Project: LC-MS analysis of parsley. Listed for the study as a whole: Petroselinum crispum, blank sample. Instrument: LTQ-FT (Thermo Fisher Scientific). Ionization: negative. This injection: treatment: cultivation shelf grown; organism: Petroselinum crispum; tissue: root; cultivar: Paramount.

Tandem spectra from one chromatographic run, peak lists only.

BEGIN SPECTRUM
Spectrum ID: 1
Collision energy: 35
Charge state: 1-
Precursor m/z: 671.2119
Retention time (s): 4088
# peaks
653.4953:1000 | 628.3929:979 | 625.9570:817 |
599.5717:607 | 627.1216:486 | 314.9127:439 |
586.3108:405 | 534.6659:335 | 354.1623:308 |
423.1514:274 | 366.3196:263 | 456.7124:217 |
325.1582:215 | 324.3661:198 | 477.3557:198 |
238.0315:186 | 575.3404:176 | 473.2157:118 |
343.8987:111 | 371.3117:105 | 551.3871:98 |
500.2961:94
END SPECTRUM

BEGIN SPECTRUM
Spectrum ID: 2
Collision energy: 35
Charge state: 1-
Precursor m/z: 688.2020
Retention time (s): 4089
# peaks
626.3452:1000 | 625.3378:390 | 657.1391:132 |
493.1028:23 | 523.4154:22
END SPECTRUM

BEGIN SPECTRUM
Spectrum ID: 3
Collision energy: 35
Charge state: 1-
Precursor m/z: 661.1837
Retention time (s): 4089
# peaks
625.2997:1000
END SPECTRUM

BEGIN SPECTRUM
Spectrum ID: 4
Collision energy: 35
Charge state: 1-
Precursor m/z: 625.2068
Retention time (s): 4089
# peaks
462.2404:1000 | 368.1923:942 | 342.1945:879 |
341.1487:786 | 506.1966:718 | 367.1694:716 |
461.2278:366 | 505.2658:350 | 463.2846:192 |
507.2458:145 | 343.2412:129 | 369.1929:110 |
354.1497:60 | 447.3275:48 | 353.1634:45 |
386.1019:38 | 611.2307:36 | 327.2524:34 |
229.0242:26 | 385.0589:25 | 352.1315:22 |
282.1696:21
END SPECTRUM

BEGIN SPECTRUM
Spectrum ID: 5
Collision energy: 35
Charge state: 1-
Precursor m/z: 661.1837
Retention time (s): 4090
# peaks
625.2828:1000
END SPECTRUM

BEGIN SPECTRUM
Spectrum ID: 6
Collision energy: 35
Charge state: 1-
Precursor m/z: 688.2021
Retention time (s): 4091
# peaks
626.1544:1000 | 670.7225:38 | 657.3351:31 |
626.7989:23
END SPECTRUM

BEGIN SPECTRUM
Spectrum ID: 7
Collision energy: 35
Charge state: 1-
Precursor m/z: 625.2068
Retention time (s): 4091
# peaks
462.2536:1000 | 342.1943:768 | 368.1740:763 |
506.1685:661 | 367.1746:646 | 341.1758:604 |
461.2272:339 | 463.3227:192 | 505.1548:185 |
507.2903:116 | 369.1465:111 | 343.1852:110 |
353.2112:59 | 611.2249:45 | 354.1144:43 |
385.1287:32 | 327.0845:31 | 386.1548:29 |
229.0445:25 | 446.2701:25 | 447.4193:22
END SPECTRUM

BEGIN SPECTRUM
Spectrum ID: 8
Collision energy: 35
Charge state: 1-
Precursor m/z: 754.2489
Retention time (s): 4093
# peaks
625.3788:1000 | 716.3365:260 | 672.5188:74 |
710.4179:29 | 699.4905:27 | 736.4042:22 |
324.2469:21 | 619.2901:20
END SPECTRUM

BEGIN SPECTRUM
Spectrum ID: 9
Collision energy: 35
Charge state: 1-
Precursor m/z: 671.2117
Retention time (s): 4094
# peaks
593.2114:1000 | 634.9273:783 | 599.5288:417 |
637.2606:343 | 538.5755:320 | 628.9780:285 |
306.1963:237 | 626.9091:202 | 444.9923:170 |
618.2242:170 | 367.1479:167 | 475.5493:133 |
313.0156:126 | 471.3567:117 | 611.2918:108 |
375.1514:104 | 529.5186:104 | 642.3814:102 |
643.0629:96 | 632.0961:94 | 583.2128:94 |
417.4889:78
END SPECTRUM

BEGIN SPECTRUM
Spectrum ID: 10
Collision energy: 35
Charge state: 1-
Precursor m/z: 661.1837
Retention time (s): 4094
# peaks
626.2396:1000
END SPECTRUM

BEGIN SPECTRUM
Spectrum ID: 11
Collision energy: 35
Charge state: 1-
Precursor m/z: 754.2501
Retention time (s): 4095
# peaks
625.3399:1000 | 716.3453:159 | 680.3979:41 |
735.6763:26 | 710.2532:25 | 717.8254:24 |
715.7037:23 | 665.8604:21
END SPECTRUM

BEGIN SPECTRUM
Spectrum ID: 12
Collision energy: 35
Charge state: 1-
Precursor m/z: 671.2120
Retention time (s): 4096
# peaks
631.3214:1000 | 637.1426:749 | 355.3244:604 |
593.2986:507 | 626.8887:472 | 269.1654:405 |
459.1146:385 | 655.1817:383 | 586.4223:338 |
414.6893:286 | 267.1347:283 | 312.0321:257 |
478.9517:228 | 502.5814:221 | 499.6058:211 |
576.8827:204 | 389.1766:191 | 643.1092:177 |
385.4170:158 | 441.3046:151 | 557.4966:147 |
342.7928:143
END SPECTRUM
